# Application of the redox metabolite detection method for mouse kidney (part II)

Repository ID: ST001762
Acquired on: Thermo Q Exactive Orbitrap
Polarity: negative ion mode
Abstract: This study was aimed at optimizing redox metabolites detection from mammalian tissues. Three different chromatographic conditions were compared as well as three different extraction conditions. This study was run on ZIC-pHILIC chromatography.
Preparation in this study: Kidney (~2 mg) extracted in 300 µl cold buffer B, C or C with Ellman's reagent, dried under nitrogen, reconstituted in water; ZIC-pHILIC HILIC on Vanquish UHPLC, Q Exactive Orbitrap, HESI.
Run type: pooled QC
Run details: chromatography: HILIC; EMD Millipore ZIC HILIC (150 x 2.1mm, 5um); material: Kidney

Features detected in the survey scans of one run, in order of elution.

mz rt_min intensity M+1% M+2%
88.988 4.25 8.2e4 - -
225.186 4.25 6.3e4 - -
556.327 4.25 6.1e4 - -
229.011 4.25 4.9e4 - -
395.994 4.27 5.1e4 - -
276.982 4.28 4.3e5 - -
277.975 4.28 4.1e5 - -
230.981 4.28 4.1e5 - -
244.973 4.28 3.7e5 - -
261.973 4.28 3.1e5 - -
335.017 4.28 2.7e5 - -
395.007 4.28 2.6e5 - -
164.989 4.28 2.5e5 - -
305.970 4.28 2.5e5 - -
275.972 4.28 2.5e5 - -
124.987 4.28 2.4e5 - -
193.007 4.28 2.2e5 - -
201.001 4.28 2.1e5 - -
80.965 4.28 1.9e5 - -
225.997 4.28 1.8e5 - -
394.915 4.28 1.7e5 - -
232.993 4.28 1.7e5 - -
277.944 4.28 1.5e5 - -
259.962 4.28 1.5e5 - -
262.983 4.28 1.4e5 - -
120.999 4.28 1.3e5 - -
133.014 4.28 1.1e5 - -
200.174 4.28 1.1e5 - -
326.188 4.28 1.1e5 - -
222.982 4.28 1.1e5 - -
394.752 4.28 1.0e5 - -
123.056 4.28 9.0e4 - -
150.002 4.28 8.5e4 - -
335.135 4.28 8.4e4 - -
297.882 4.28 7.2e4 - -
137.024 4.28 6.9e4 - -
286.971 4.28 6.7e4 - -
110.976 4.28 6.6e4 - -
221.182 4.28 4.7e4 - -
207.087 4.30 1.0e5 - -
240.086 4.30 7.0e4 - -
160.949 4.30 6.8e4 - -
457.943 4.30 6.4e4 - -
266.151 4.30 5.4e4 - -
239.201 4.30 5.2e4 - -
257.240 4.30 4.9e4 - -
253.217 4.33 4.6e5 - -
279.233 4.33 3.0e5 - -
151.040 4.33 2.7e5 - -
350.009 4.33 2.1e5 - -
269.248 4.33 2.0e5 - -
171.103 4.33 1.8e5 - -
294.179 4.33 1.3e5 - -
125.900 4.33 1.2e5 - -
852.581 4.33 1.1e5 - -
856.889 4.33 9.5e4 - -
135.030 4.33 9.2e4 - -
295.885 4.33 9.1e4 - -
661.122 4.33 7.8e4 - -
586.994 4.33 7.3e4 - -
352.991 4.33 6.7e4 - -
190.036 4.33 5.9e4 - -
258.146 4.33 5.8e4 - -
221.154 4.33 5.4e4 - -
239.129 4.33 5.2e4 - -
154.947 4.33 5.2e4 - -
147.030 4.35 1.3e5 - -
71.014 4.35 1.2e5 - -
221.030 4.35 1.0e5 - -
185.155 4.35 1.0e5 - -
161.009 4.35 8.4e4 - -
92.022 4.35 4.8e4 - -
255.098 4.37 1.3e5 - -
137.941 4.38 2.1e5 - -
196.984 4.38 2.1e5 - -
522.911 4.38 1.2e5 32 -
267.233 4.38 1.1e5 - -
135.045 4.38 9.8e4 - -
145.123 4.38 7.2e4 - -
74.991 4.38 7.1e4 - -
223.028 4.38 7.1e4 - -
116.928 4.38 6.9e4 - -
220.147 4.38 6.5e4 - -
538.885 4.38 5.9e4 - -
429.033 4.38 4.9e4 - -
235.121 4.40 1.4e5 - -
140.978 4.40 1.3e5 - -
298.914 4.40 9.6e4 - -
149.097 4.40 9.4e4 - -
182.989 4.40 8.7e4 - -
169.087 4.40 8.4e4 - -
194.082 4.40 8.3e4 - -
207.139 4.40 8.1e4 - -
196.867 4.40 7.3e4 - -
459.327 4.40 6.8e4 - -
280.236 4.40 6.7e4 - -
93.018 4.40 4.8e4 - -
171.139 4.43 4.9e5 - -
73.029 4.43 3.7e5 - -
128.997 4.43 2.1e5 - -
143.071 4.43 1.4e5 - -
258.000 4.43 7.8e4 - -
179.989 4.43 7.6e4 - -
99.045 4.43 7.4e4 - -
98.025 4.43 6.9e4 - -
145.014 4.43 6.3e4 - -
183.103 4.43 5.9e4 - -
225.186 4.43 5.3e4 - -
122.033 4.43 5.2e4 - -
266.151 4.43 5.1e4 - -
88.040 4.43 4.8e4 - -
173.082 4.43 4.7e4 - -
283.256 4.43 4.7e4 - -
105.936 4.45 3.3e5 - -
103.999 4.45 1.9e5 - -
107.934 4.45 1.6e5 - -
127.040 4.45 7.2e4 - -
130.023 4.45 6.4e4 - -
194.869 4.45 6.0e4 - -
127.076 4.45 4.7e4 - -
760.968 4.48 1.8e5 - -
763.566 4.48 1.1e5 - -
553.004 4.48 1.0e5 - -
198.954 4.48 9.5e4 - -
119.050 4.48 7.8e4 - -
794.559 4.48 7.8e4 - -
728.000 4.48 7.5e4 - -
277.018 4.48 6.4e4 - -
385.979 4.48 6.0e4 - -
191.108 4.48 5.8e4 - -
274.006 4.48 4.9e4 - -
221.155 4.50 6.6e4 - -
561.991 4.50 5.8e4 - -
270.252 4.50 4.7e4 - -
432.921 4.53 5.6e5 - -
265.148 4.53 5.4e5 - -
325.184 4.53 5.0e5 - -
144.975 4.53 4.8e5 - -
196.041 4.53 4.8e5 - -
173.007 4.53 4.6e5 - -
531.944 4.53 4.5e5 27 -
169.098 4.53 4.3e5 - -
116.959 4.53 4.0e5 - -
414.096 4.53 3.8e5 - -
150.002 4.53 3.5e5 - -
286.919 4.53 3.3e5 - -
126.986 4.53 3.3e5 - -
177.092 4.53 3.3e5 - -
380.987 4.53 3.2e5 - -
102.056 4.53 3.1e5 - -
297.152 4.53 2.9e5 - -
180.993 4.53 2.8e5 - -
343.968 4.53 2.8e5 - -
456.887 4.53 2.8e5 - -
277.943 4.53 2.7e5 - -
137.036 4.53 2.2e5 - -
90.971 4.53 2.0e5 - -
472.913 4.53 2.0e5 - -
204.913 4.53 1.9e5 - -
105.019 4.53 1.9e5 - -
95.014 4.53 1.8e5 - -
99.009 4.53 1.6e5 - -
163.062 4.53 1.6e5 - -
175.025 4.53 1.5e5 - -
156.943 4.53 1.3e5 - -
147.066 4.53 1.3e5 - -
229.011 4.53 1.2e5 - -
416.093 4.53 1.2e5 - -
158.998 4.53 1.1e5 - -
236.097 4.53 1.1e5 - -
273.006 4.55 5.8e5 - -
287.041 4.55 1.1e5 - -
248.023 4.55 8.2e4 - -
490.939 4.55 5.6e4 - -
440.970 4.55 5.1e4 - -
166.018 4.57 3.5e5 - -
171.103 4.57 1.8e5 - -
261.055 4.57 1.2e5 - -
312.172 4.57 9.0e4 - -
125.900 4.57 7.7e4 - -
794.560 4.57 6.9e4 - -
191.108 4.57 6.7e4 - -
91.040 4.57 6.6e4 - -
415.100 4.57 6.3e4 - -
244.985 4.57 6.1e4 - -
490.411 4.57 5.8e4 - -
426.992 4.57 4.7e4 - -
245.015 4.60 4.4e5 10 -
384.975 4.60 3.6e5 - -
726.996 4.60 3.5e5 28 -
93.035 4.60 2.7e5 - -
128.997 4.60 2.1e5 - -
154.087 4.60 1.6e5 - -
319.003 4.60 1.3e5 - -
181.051 4.60 1.2e5 - -
424.967 4.60 1.0e5 - -
207.044 4.60 9.1e4 - -
135.045 4.60 7.8e4 - -
866.560 4.60 6.5e4 - -
207.139 4.60 6.2e4 - -
